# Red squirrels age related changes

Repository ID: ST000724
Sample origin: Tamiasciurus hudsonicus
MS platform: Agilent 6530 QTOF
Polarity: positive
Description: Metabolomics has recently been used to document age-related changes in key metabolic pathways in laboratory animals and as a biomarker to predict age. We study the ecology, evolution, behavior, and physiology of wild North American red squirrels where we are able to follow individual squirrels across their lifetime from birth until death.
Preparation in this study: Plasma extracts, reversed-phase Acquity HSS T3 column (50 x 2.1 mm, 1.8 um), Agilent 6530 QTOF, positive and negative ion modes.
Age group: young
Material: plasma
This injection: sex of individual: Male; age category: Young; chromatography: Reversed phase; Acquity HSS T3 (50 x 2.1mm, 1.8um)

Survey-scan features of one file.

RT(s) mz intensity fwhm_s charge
1291 373.239 4.1e3 5 -
1291 421.234 9.0e3 3 -
1291 225.186 3.3e3 5 -
1291 249.184 2.5e3 6 -
1292 351.249 5.3e3 18 -
1292 307.231 2.9e3 13 -
1292 515.368 2.7e3 4 1
1293 493.360 1.1e4 4 1
1293 427.284 5.9e3 3 1
1293 471.378 3.8e3 3 1
1293 777.403 1.1e4 6 1
1293 561.378 7.7e3 6 1
1293 398.363 4.0e3 4 1
1294 299.201 7.3e3 4 1
1294 253.215 6.6e3 5 -
1294 271.224 3.6e3 6 -
1294 407.185 2.3e3 4 -
1295 349.236 9.3e3 5 1
1295 271.136 6.4e3 4 -
1295 405.266 2.6e3 9 -
1295 426.358 6.5e3 4 -
1295 428.370 3.8e3 5 -
1295 291.247 3.7e3 3 -
1295 325.236 3.6e3 4 -
1295 433.326 2.4e3 4 -
1296 455.316 4.5e3 4 1
1296 395.275 3.2e3 5 1
1296 443.261 9.0e3 8 1
1297 513.354 2.8e3 4 -
1298 351.250 6.5e3 7 -
1298 165.128 2.5e3 6 -
1298 302.221 4.7e3 7 -
1298 368.351 3.5e3 3 1
1299 287.237 1.1e4 4 1
1299 253.632 1.1e4 4 -
1299 285.222 7.2e3 6 1
1299 263.198 3.4e3 8 -
1299 357.262 1.1e4 3 1
1299 116.986 6.5e3 262 -
1299 304.240 4.6e3 3 -
1299 303.230 3.5e3 4 -
1300 440.314 3.7e3 5 1
1300 142.980 3.0e3 16 -
1300 436.287 2.4e3 4 1
1301 126.983 5.6e3 11 -
1301 365.243 2.7e3 3 -
1301 347.256 4.2e3 2 -
1301 318.217 3.7e3 5 -
1302 255.231 4.6e3 4 1
1302 329.247 3.5e3 4 -
1302 143.031 2.3e3 57 -
1302 455.285 4.9e3 4 1
1302 399.239 2.6e3 5 -
1302 330.262 2.6e3 5 -
1303 277.216 1.1e4 4 1
1303 351.186 6.4e3 3 -
1303 351.245 6.0e3 5 -
1303 279.378 2.4e3 4 -
1303 327.238 2.3e3 6 -
1303 278.639 8.2e3 4 2
1303 401.288 6.3e3 3 1
1303 313.237 5.2e3 3 1
1303 237.188 4.4e3 3 1
1303 383.226 3.2e3 4 -
1303 361.257 2.4e3 2 -
1304 253.215 2.9e3 11 -
1304 509.323 2.8e3 5 1
1305 142.985 3.0e3 7 -
1305 261.147 1.3e4 3 1
1305 476.279 7.7e3 4 -
1305 371.285 4.8e3 3 -
1305 389.303 4.4e3 3 1
1306 186.982 6.7e3 37 -
1306 445.310 4.9e3 6 -
1306 372.305 2.7e3 5 -
1306 101.965 2.6e3 33 -
1307 351.249 4.9e3 4 -
1307 495.327 3.6e3 8 -
1307 266.639 2.4e3 6 -
1307 287.222 1.2e4 4 1
1307 145.955 7.9e3 37 -
1307 140.961 3.3e3 30 -
1307 595.417 2.9e3 2 -
1308 304.246 9.9e3 3 -
1308 99.970 7.0e3 36 -
1308 140.994 6.1e3 29 -
1308 255.228 2.8e3 4 -
1309 299.201 5.2e3 4 -
1309 357.277 5.0e3 3 -
1309 415.282 5.0e3 3 -
1309 317.212 3.4e3 6 -
1309 369.384 9.9e3 5 1
1309 263.235 5.0e3 2 -
1309 447.300 2.5e3 4 -
1310 161.097 3.9e3 6 -
1310 663.450 3.1e3 2 1
1310 325.208 2.9e3 3 -
1310 361.235 1.1e4 3 -
1310 307.121 9.1e3 4 -
1310 474.263 9.0e3 2 -
1310 402.238 8.9e3 4 -
1310 430.388 7.4e3 4 -
1310 140.583 7.1e3 4 -
1310 564.307 6.3e3 4 -
1310 523.271 6.0e3 3 -
1310 461.292 5.8e3 3 1
1310 271.160 5.8e3 4 -
1310 305.242 5.4e3 3 -
1310 296.203 5.4e3 3 -
1310 480.335 5.0e3 3 -
1310 318.151 4.9e3 5 -
1310 326.165 4.7e3 3 -
1310 543.329 4.2e3 4 1
1310 443.275 4.0e3 2 -
1310 383.227 3.8e3 4 -
1310 362.245 3.7e3 4 -
1310 201.184 3.7e3 4 -
1310 295.134 3.5e3 3 -
1310 677.429 3.3e3 3 1
1310 223.168 3.1e3 3 -
1310 338.259 2.9e3 3 -
1310 528.310 2.8e3 4 -
1310 467.308 2.7e3 5 -
1310 559.452 2.6e3 2 -
1310 367.229 2.6e3 5 -
1310 639.465 2.5e3 2 -
1310 369.091 2.4e3 3 -
1311 394.209 1.5e4 3 -
1311 245.150 7.5e3 4 -
1311 506.323 5.4e3 4 1
1311 80.948 3.0e3 3 -
1311 493.317 3.0e3 4 -
1311 533.364 2.4e3 3 -
1311 74.097 2.3e3 4 -
1311 513.354 1.3e4 3 1
1311 307.226 1.3e4 5 1
1311 407.186 1.0e4 3 -
1311 347.223 7.5e3 4 -
1311 373.235 5.9e3 5 1
1311 300.126 5.5e3 5 -
1312 598.267 5.9e3 4 1
1312 459.746 5.1e3 3 -
1312 104.107 4.6e3 3 -
1312 747.416 3.8e3 3 1
1312 592.251 3.7e3 3 1
1312 201.089 3.7e3 2 -
1312 608.294 3.6e3 3 -
1312 602.279 3.4e3 4 -
1312 537.799 6.3e3 3 -
1312 400.378 4.8e3 4 -
1312 286.627 4.5e3 3 2
1312 288.625 2.6e3 3 -
1312 556.284 2.5e3 3 -
1312 260.641 2.5e3 3 -
1313 504.307 1.0e4 3 1
1313 427.764 7.0e3 3 2
1313 287.626 5.9e3 4 -
1313 705.417 2.3e3 4 -
1313 639.453 2.4e3 3 -
1314 940.496 3.3e3 4 1
1314 934.480 2.3e3 2 -
1315 237.209 4.3e3 2 -
1315 229.659 4.0e3 2 -
1315 282.312 3.0e3 2 -
1315 916.497 2.6e3 4 1
1315 476.211 1.4e4 2 -
1315 776.414 1.3e4 2 2
1315 289.244 1.2e4 3 -
1315 121.106 1.1e4 2 -
1315 811.356 1.0e4 3 1
1315 596.317 9.3e3 2 2
1315 715.437 8.2e3 2 -
1315 474.207 7.9e3 2 -
1315 777.413 7.8e3 3 2
1315 424.326 7.7e3 2 -
1315 464.204 6.9e3 2 -
1315 279.292 6.9e3 2 -
1315 496.380 6.6e3 2 -
1315 478.207 6.3e3 2 -
1315 810.352 6.2e3 3 -
1315 699.470 5.9e3 2 -
1315 733.411 5.8e3 2 1
1315 466.378 5.4e3 2 -
1315 410.312 5.0e3 2 -
1315 435.189 4.8e3 2 -
1315 595.321 4.5e3 2 -
1315 644.879 3.2e3 2 2
1315 103.038 2.5e3 2 -
1316 817.362 5.7e3 3 1
1316 561.529 5.1e3 2 -
1316 263.296 4.4e3 2 -
1316 167.071 4.0e3 4 -
1316 731.420 3.7e3 2 -
1316 514.404 2.5e3 2 -
1317 305.246 8.3e3 11 1
1317 529.346 2.4e3 3 -
1318 431.316 1.2e4 3 1
1318 266.640 7.4e3 3 -
1318 453.300 6.1e3 3 -
1318 293.220 2.9e3 3 -
